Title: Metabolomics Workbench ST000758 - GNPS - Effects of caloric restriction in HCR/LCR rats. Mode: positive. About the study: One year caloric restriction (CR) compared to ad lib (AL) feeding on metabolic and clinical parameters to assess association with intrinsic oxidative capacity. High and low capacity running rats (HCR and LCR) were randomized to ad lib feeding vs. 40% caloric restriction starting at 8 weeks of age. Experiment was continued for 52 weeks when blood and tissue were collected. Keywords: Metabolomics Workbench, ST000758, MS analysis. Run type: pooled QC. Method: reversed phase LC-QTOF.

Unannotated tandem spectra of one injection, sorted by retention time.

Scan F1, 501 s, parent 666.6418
Peak m/z | Height %
59.0626 | 3
263.2548 | 1
264.2668 | 1
282.2748 | 2
318.3021 | 1
337.2721 | 6
339.2951 | 1
343.3026 | 2
368.3268 | 1
369.3399 | 7
395.3146 | 2
590.5981 | 1
607.5616 | 3
630.6045 | 3
630.6315 | 2
631.5622 | 40
631.6873 | 1
648.6210 | 18
649.3224 | 1
649.5471 | 3
649.5939 | 1
649.6362 | 2
666.6398 | 100

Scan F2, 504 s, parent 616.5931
Peak m/z | Height %
88.1127 | 11
248.2397 | 1
250.2544 | 2
262.2519 | 22
280.2631 | 3
313.2724 | 5
314.2756 | 8
315.2795 | 4
327.2890 | 1
328.2892 | 2
329.2966 | 1
341.3082 | 3
342.3068 | 8
343.3117 | 6
354.3807 | 1
557.1589 | 3
579.5330 | 1
580.5327 | 1
581.5372 | 41
598.5898 | 5
599.5508 | 3
616.5964 | 100

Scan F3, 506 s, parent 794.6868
Peak m/z | Height %
184.0713 | 3
252.2704 | 1
264.2683 | 11
282.2799 | 1
477.3933 | 1
494.3787 | 1
495.3756 | 1
503.4045 | 1
577.4939 | 1
611.4911 | 1
614.6179 | 6
616.6143 | 1
616.6484 | 1
632.6379 | 2
777.6406 | 1
794.6821 | 100

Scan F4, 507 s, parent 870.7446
Peak m/z | Height %
59.0620 | 3
125.0002 | 1
184.0721 | 26
264.2706 | 2
614.6144 | 3
632.6337 | 6
783.5530 | 4
783.5767 | 6
794.6650 | 3
794.6914 | 8
810.5822 | 2
812.6021 | 5
812.6332 | 3
812.6599 | 2
812.6932 | 1
834.6735 | 4
834.6979 | 2
835.6817 | 5
837.6517 | 2
852.7170 | 4
867.8389 | 1
870.7374 | 100

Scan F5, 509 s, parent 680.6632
Peak m/z | Height %
59.0635 | 8
264.2723 | 2
369.3603 | 1
381.2957 | 5
381.3138 | 1
383.3151 | 8
409.3266 | 2
435.3478 | 1
439.1979 | 2
463.3805 | 4
491.4101 | 3
493.4323 | 1
495.2642 | 8
519.4448 | 2
547.4744 | 2
551.3278 | 8
575.5110 | 1
603.5186 | 1
603.5530 | 2
604.6081 | 4
607.3905 | 11
662.6439 | 1
663.4507 | 36
663.5458 | 2
678.4791 | 1
680.6622 | 100

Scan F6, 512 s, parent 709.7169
Peak m/z | Height %
59.0632 | 1
88.1136 | 20
236.2299 | 1
236.2452 | 1
264.2713 | 4
282.2841 | 1
495.2473 | 1
586.5849 | 4
604.5986 | 19
622.6022 | 9
630.6281 | 3
648.6212 | 1
648.6428 | 1
668.3243 | 1
709.7152 | 100

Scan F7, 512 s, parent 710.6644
Peak m/z | Height %
59.0838 | 2
88.1130 | 100
89.1169 | 9
264.2746 | 4
413.2589 | 4
587.6005 | 2
604.5880 | 15
604.6177 | 11
605.6044 | 45
623.6103 | 15
623.6461 | 13
669.2366 | 19
669.2642 | 2
692.5184 | 18

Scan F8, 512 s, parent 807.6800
Peak m/z | Height %
59.0647 | 5
59.0694 | 2
184.0727 | 31
185.0814 | 3
494.4265 | 24
564.4743 | 5
590.4785 | 4
618.5123 | 5
687.5208 | 8
687.5930 | 11
747.4926 | 4
747.5274 | 34
747.5764 | 12
747.6029 | 65
748.5568 | 6
772.6618 | 23
790.5239 | 12
790.7679 | 3
807.6690 | 100

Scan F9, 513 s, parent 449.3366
Peak m/z | Height %
59.0631 | 84
449.3367 | 100

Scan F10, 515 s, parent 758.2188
Peak m/z | Height %
147.0654 | 2
149.0447 | 1
184.0731 | 1
207.0316 | 2
221.0840 | 6
225.0421 | 1
239.0922 | 1
266.9982 | 1
281.0509 | 24
295.1024 | 1
299.0611 | 6
326.9654 | 2
341.0172 | 11
355.0689 | 10
359.0285 | 2
369.1210 | 1
400.9856 | 1
415.0360 | 10
429.0876 | 16
474.9998 | 1
503.1064 | 22
563.0764 | 1
741.1938 | 1
755.7823 | 1
758.2181 | 100

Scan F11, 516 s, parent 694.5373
Peak m/z | Height %
88.1129 | 2
291.1927 | 2
369.3554 | 5
579.5312 | 100
631.6229 | 4
671.6042 | 3
694.5375 | 21

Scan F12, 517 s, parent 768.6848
Peak m/z | Height %
88.1138 | 31
184.0742 | 8
310.3036 | 9
311.3109 | 2
361.2719 | 4
495.3935 | 6
627.5206 | 2
627.5383 | 1
768.6780 | 100

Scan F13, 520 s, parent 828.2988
Peak m/z | Height %
88.1119 | 37
184.0742 | 56
243.0866 | 10
768.5689 | 26
828.2996 | 100

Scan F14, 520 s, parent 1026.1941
Peak m/z | Height %
221.0852 | 3
401.1858 | 2
460.9401 | 2
489.0466 | 3
534.9670 | 3
549.0190 | 1
594.9233 | 1
594.9472 | 3
608.9824 | 5
609.0109 | 2
623.0223 | 2
668.9671 | 3
683.0038 | 4
721.7626 | 1
728.9200 | 6
742.9628 | 6
742.9872 | 3
816.9747 | 4
817.0018 | 11
831.0355 | 2
831.0600 | 4
905.0654 | 29
919.1222 | 1
993.0689 | 3
993.1370 | 29
1009.1592 | 15
1022.9351 | 1
1026.1895 | 100

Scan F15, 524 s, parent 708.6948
Peak m/z | Height %
59.0634 | 13
88.1133 | 10
386.3585 | 2
387.3620 | 8
593.5101 | 10
593.5204 | 6
667.2420 | 5
667.2638 | 3
673.5705 | 7
673.5859 | 2
691.4825 | 15
691.6905 | 2
708.6871 | 100

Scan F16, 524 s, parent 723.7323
Peak m/z | Height %
88.1132 | 29
136.1230 | 1
147.1166 | 1
151.1449 | 1
229.1935 | 1
252.2631 | 1
264.2656 | 3
301.2137 | 1
302.2214 | 1
319.2301 | 1
320.2376 | 1
337.2509 | 1
355.1871 | 1
369.1900 | 1
369.3522 | 12
370.3540 | 18
600.6202 | 3
618.6150 | 21
624.6253 | 1
636.6295 | 8
670.5684 | 2
688.5785 | 2
706.5071 | 5
721.4321 | 1
723.7286 | 100

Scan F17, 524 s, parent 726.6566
Peak m/z | Height %
59.0639 | 4
88.1129 | 28
165.0893 | 3
235.1049 | 1
252.2573 | 3
336.2266 | 3
369.3568 | 5
370.3502 | 2
467.4148 | 3
639.6468 | 3
685.4335 | 5
691.5699 | 2
708.5850 | 1
709.5039 | 2
709.6205 | 11
726.6520 | 100

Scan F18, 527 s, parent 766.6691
Peak m/z | Height %
88.1131 | 14
184.0729 | 2
493.3888 | 1
707.4995 | 1
731.5983 | 1
731.6995 | 1
764.1962 | 1
766.6652 | 100

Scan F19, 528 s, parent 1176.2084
Peak m/z | Height %
221.0842 | 3
400.9844 | 2
534.9660 | 2
608.9949 | 2
668.9475 | 2
742.9677 | 5
788.8981 | 2
802.9395 | 4
876.9584 | 10
891.0059 | 5
950.9667 | 2
965.0316 | 30
979.0885 | 2
1039.0310 | 3
1039.0612 | 3
1053.0967 | 72
1069.1239 | 78
1127.1198 | 4
1141.1759 | 6
1159.1847 | 19
1176.2053 | 100

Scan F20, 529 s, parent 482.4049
Peak m/z | Height %
88.1140 | 11
89.0604 | 4
177.1121 | 10
239.1462 | 12
283.1729 | 100
465.3499 | 8
465.3697 | 4
465.4823 | 4
482.3996 | 72

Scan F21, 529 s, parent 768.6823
Peak m/z | Height %
88.1131 | 14
184.0734 | 3
282.2827 | 1
467.3733 | 6
495.4049 | 5
545.4520 | 1
579.5383 | 6
627.5278 | 1
708.6227 | 1
768.6752 | 100

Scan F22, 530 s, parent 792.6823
Peak m/z | Height %
88.1127 | 22
184.0722 | 14
310.3150 | 4
385.2718 | 4
387.2968 | 4
401.1931 | 1
402.2112 | 8
603.5355 | 3
732.6331 | 7
757.5814 | 7
792.6862 | 100

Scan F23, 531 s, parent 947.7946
Peak m/z | Height %
59.0634 | 2
88.1130 | 4
184.0739 | 2
501.3633 | 1
503.3612 | 8
519.3526 | 1
519.3751 | 1
614.4545 | 1
701.5631 | 2
703.5542 | 1
806.6694 | 1
825.6013 | 1
846.6614 | 3
846.6921 | 1
862.7119 | 1
865.7345 | 1
887.4990 | 1
887.5978 | 1
887.6256 | 1
887.6492 | 2
891.6875 | 4
912.7448 | 1
947.7908 | 100

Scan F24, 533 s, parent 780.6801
Peak m/z | Height %
88.1087 | 5
102.1274 | 16
146.9814 | 3
184.0733 | 18
211.0110 | 2
237.0251 | 3
238.0431 | 2
361.2715 | 4
475.3266 | 3
492.3510 | 1
493.3458 | 8
548.4722 | 4
549.4824 | 2
575.5099 | 8
591.5193 | 3
597.4786 | 22
597.5174 | 2
602.5113 | 4
721.4678 | 21
721.5059 | 9
745.6093 | 49
745.6555 | 7
763.6105 | 7
763.6443 | 7
780.6788 | 100

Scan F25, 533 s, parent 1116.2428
Peak m/z | Height %
221.0862 | 5
355.0688 | 2
478.4086 | 2
489.0371 | 2
594.9267 | 5
608.9907 | 3
682.9856 | 2
725.7430 | 3
742.9655 | 3
742.9955 | 2
771.0858 | 3
802.9370 | 3
816.9887 | 12
831.0188 | 3
831.0513 | 3
891.0255 | 4
905.0585 | 19
979.0861 | 3
993.1300 | 25
1009.1639 | 33
1067.1484 | 6
1081.1931 | 11
1081.2258 | 6
1083.1718 | 2
1099.1899 | 4
1099.2168 | 8
1099.2555 | 2
1116.2356 | 100

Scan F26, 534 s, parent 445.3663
Peak m/z | Height %
59.0642 | 3
93.0724 | 4
102.1268 | 2
139.0745 | 9
149.0244 | 12
153.0955 | 10
185.1171 | 11
189.1237 | 11
203.1081 | 8
281.2166 | 7
307.2966 | 31
427.3613 | 8
428.3885 | 53
445.3648 | 100

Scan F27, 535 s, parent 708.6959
Peak m/z | Height %
59.0626 | 11
263.2344 | 1
264.2714 | 1
409.3310 | 4
411.3473 | 11
435.3436 | 3
437.3628 | 3
463.3763 | 4
465.3980 | 1
491.4068 | 9
519.4425 | 7
521.4518 | 1
547.4695 | 5
575.5026 | 6
603.5293 | 1
632.6357 | 5
667.2300 | 1
690.6852 | 1
691.5931 | 1
708.6945 | 100

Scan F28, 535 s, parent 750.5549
Peak m/z | Height %
59.0633 | 1
88.1136 | 7
264.2652 | 4
265.2729 | 4
310.3088 | 2
343.1589 | 2
432.3377 | 1
432.3666 | 1
451.3992 | 1
521.4470 | 1
614.6271 | 1
615.6286 | 5
632.6232 | 6
633.6035 | 1
633.6340 | 25
650.6846 | 1
651.6387 | 6
690.5980 | 2
702.5888 | 1
709.3790 | 3
733.5045 | 1
750.5592 | 100

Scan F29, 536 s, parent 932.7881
Peak m/z | Height %
88.1133 | 2
184.0749 | 2
277.2216 | 1
491.3684 | 3
493.3838 | 3
533.4208 | 2
577.5159 | 3
601.5280 | 3
603.5350 | 17
613.4733 | 1
613.4911 | 1
615.4991 | 20
617.5123 | 5
617.5377 | 3
633.4835 | 4
641.5097 | 2
773.6117 | 5
773.6367 | 5
831.6965 | 2
872.5376 | 2
879.7343 | 7
897.7005 | 1
897.7464 | 21
914.7960 | 2
915.7073 | 6
917.7075 | 3
929.8601 | 2
932.7784 | 100

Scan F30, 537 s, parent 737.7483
Peak m/z | Height %
88.1132 | 32
264.2671 | 4
282.2811 | 1
614.6171 | 2
632.6308 | 22
650.6416 | 8
735.3796 | 1
737.7469 | 100

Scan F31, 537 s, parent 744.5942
Peak m/z | Height %
161.1329 | 3
184.0600 | 2
184.0765 | 11
189.1691 | 2
197.0809 | 8
203.1824 | 2
223.0926 | 2
264.2604 | 3
308.2958 | 6
310.3165 | 10
337.2805 | 9
369.3484 | 2
471.3422 | 2
473.3683 | 1
499.3764 | 5
501.3945 | 8
521.4456 | 36
603.5217 | 10
709.5900 | 6
727.5430 | 3
727.5657 | 13
727.6005 | 4
744.5875 | 100

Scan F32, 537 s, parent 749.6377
Peak m/z | Height %
59.0625 | 3
252.2684 | 3
264.2657 | 26
282.2758 | 3
368.3793 | 2
432.3459 | 10
433.3546 | 10
450.3641 | 7
451.3680 | 10
492.3663 | 3
493.3716 | 3
614.6277 | 14
630.6277 | 3
632.6302 | 100
650.6411 | 30
689.5889 | 3

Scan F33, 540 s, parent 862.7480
Peak m/z | Height %
261.2210 | 7
317.2440 | 3
497.4237 | 2
545.4547 | 13
549.4879 | 25
571.4642 | 8
573.4791 | 9
599.4973 | 15
809.6940 | 9
827.7076 | 100
845.7130 | 3
862.7413 | 56

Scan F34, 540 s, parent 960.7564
Peak m/z | Height %
309.2224 | 8
309.2411 | 2
311.1078 | 2
311.2460 | 3
313.2768 | 3
337.2834 | 4
339.2926 | 6
597.5018 | 3
599.4749 | 3
599.5057 | 37
621.4860 | 9
623.4976 | 18
625.5035 | 3
625.5275 | 6
645.4870 | 6
663.4895 | 4
673.5246 | 2
872.7079 | 3
925.7228 | 100
942.7644 | 11
943.7452 | 5
957.6926 | 9

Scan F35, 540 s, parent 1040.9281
Peak m/z | Height %
184.0733 | 2
264.2705 | 9
282.2804 | 2
614.6086 | 6
614.6241 | 4
632.4919 | 2
632.6317 | 100
635.5197 | 2
650.6401 | 38
650.6712 | 5
759.5382 | 3
1023.8336 | 3
1023.8565 | 3

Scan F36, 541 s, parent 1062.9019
Peak m/z | Height %
413.2672 | 10
672.6244 | 100
672.6837 | 3
673.0760 | 2
940.1922 | 5
1045.7947 | 6
1045.8337 | 15
1062.8990 | 61

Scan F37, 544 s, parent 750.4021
Peak m/z | Height %
88.1129 | 6
432.3452 | 2
693.3600 | 3
709.3806 | 100
750.4022 | 14

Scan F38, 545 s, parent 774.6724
Peak m/z | Height %
88.1135 | 64
149.0435 | 10
184.0739 | 100
185.0776 | 11
221.0839 | 82
222.0868 | 21
223.0725 | 21
225.0484 | 32
281.0608 | 17
283.0555 | 10
295.1045 | 48
297.0961 | 7
369.1209 | 41
370.1236 | 18
371.1199 | 20
674.6454 | 16
715.4518 | 16
756.6545 | 22
756.7079 | 28
757.2585 | 34

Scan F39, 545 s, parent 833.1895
Peak m/z | Height %
147.0660 | 3
207.0322 | 3
221.0843 | 23
222.0847 | 8
266.9991 | 6
281.0509 | 33
282.0519 | 18
295.1027 | 4
299.0617 | 7
300.0627 | 5
341.0186 | 13
342.0179 | 8
355.0700 | 100
356.0701 | 84
359.0317 | 3
400.9868 | 4
401.9866 | 4
415.0356 | 12
416.0348 | 13
429.0878 | 17
430.0881 | 19
490.0518 | 3
503.1034 | 13
504.1080 | 20
577.1231 | 6
578.1237 | 11
816.2116 | 9
830.5587 | 6

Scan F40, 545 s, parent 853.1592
Peak m/z | Height %
184.0723 | 82
373.0978 | 19
579.5298 | 31
597.4837 | 64
817.7158 | 100
835.6171 | 75
835.7180 | 28

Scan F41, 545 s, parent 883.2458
Peak m/z | Height %
69.0471 | 1
184.0741 | 60
429.3730 | 13
430.3915 | 16
521.4059 | 9
782.5716 | 8
883.2548 | 100

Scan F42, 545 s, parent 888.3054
Peak m/z | Height %
261.2211 | 4
571.4724 | 3
573.4834 | 6
573.5002 | 2
575.5043 | 11
590.4927 | 4
597.4877 | 16
835.7139 | 5
850.9794 | 2
852.6965 | 2
852.7347 | 2
853.7261 | 100

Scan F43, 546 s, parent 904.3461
Peak m/z | Height %
88.1132 | 100
89.1131 | 2
89.1189 | 7
184.0759 | 7
577.5229 | 7
597.4780 | 8
605.4797 | 6
613.4833 | 5
631.4855 | 10
631.5165 | 6
633.4963 | 3
843.6327 | 4
869.7250 | 8
887.5730 | 15
887.7086 | 8

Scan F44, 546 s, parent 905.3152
Peak m/z | Height %
88.1147 | 21
89.1175 | 3
184.0760 | 6
577.5235 | 2
578.4974 | 4
608.9733 | 3
888.5772 | 3
905.3202 | 100

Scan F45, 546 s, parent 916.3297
Peak m/z | Height %
102.1279 | 5
243.2127 | 3
261.2263 | 3
262.2275 | 2
597.4840 | 6
598.4769 | 11
599.4968 | 15
600.5048 | 14
601.5217 | 17
602.5203 | 16
603.5249 | 4
612.5013 | 2
782.6198 | 3
812.4171 | 3
813.3990 | 3
814.3936 | 20
839.4822 | 4
862.7154 | 2
880.7365 | 98
880.7714 | 22
881.5587 | 2
881.7502 | 100

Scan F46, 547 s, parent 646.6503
Peak m/z | Height %
109.1028 | 1
121.1023 | 1
147.1153 | 1
161.1287 | 1
175.1493 | 1
202.1690 | 1
215.1777 | 1
233.2207 | 1
243.2064 | 1
252.2726 | 2
257.2267 | 1
264.2686 | 12
266.2828 | 1
277.2156 | 1
278.2245 | 1
278.2839 | 14
282.2805 | 3
292.2963 | 2
296.2951 | 3
367.3368 | 2
368.3370 | 2
369.3493 | 10
370.3565 | 16
616.6423 | 1
628.6370 | 7
644.5378 | 1
646.6445 | 100

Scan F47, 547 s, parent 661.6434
Peak m/z | Height %
346.3356 | 8
360.3502 | 8
626.6108 | 100
644.6121 | 3
661.6427 | 12

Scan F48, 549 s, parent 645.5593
Peak m/z | Height %
147.1152 | 4
161.1311 | 3
175.1473 | 5
189.1615 | 3
243.2124 | 2
247.2548 | 3
259.2412 | 3
273.2554 | 2
277.2165 | 6
287.2739 | 2
367.3388 | 13
369.3509 | 100
645.5538 | 54

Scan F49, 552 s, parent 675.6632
Peak m/z | Height %
360.3519 | 26
640.6274 | 100
658.6343 | 3
675.6618 | 14

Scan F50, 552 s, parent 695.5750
Peak m/z | Height %
123.1232 | 1
135.1167 | 1
149.1328 | 1
161.1334 | 1
175.1487 | 1
233.2314 | 1
243.2185 | 3
247.2481 | 1
261.2548 | 2
287.2798 | 1
309.2361 | 4
327.2400 | 2
327.2549 | 3
360.3534 | 2
367.3311 | 1
369.3502 | 34
579.5247 | 2
580.5378 | 47
640.6082 | 2
640.6375 | 1
660.5451 | 1
695.5787 | 100

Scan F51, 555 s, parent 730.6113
Peak m/z | Height %
147.1153 | 3
161.1319 | 2
257.2281 | 2
259.2386 | 6
287.2710 | 2
327.2258 | 4
367.3301 | 5
369.3499 | 100
695.5699 | 24
695.6267 | 4
730.6071 | 22
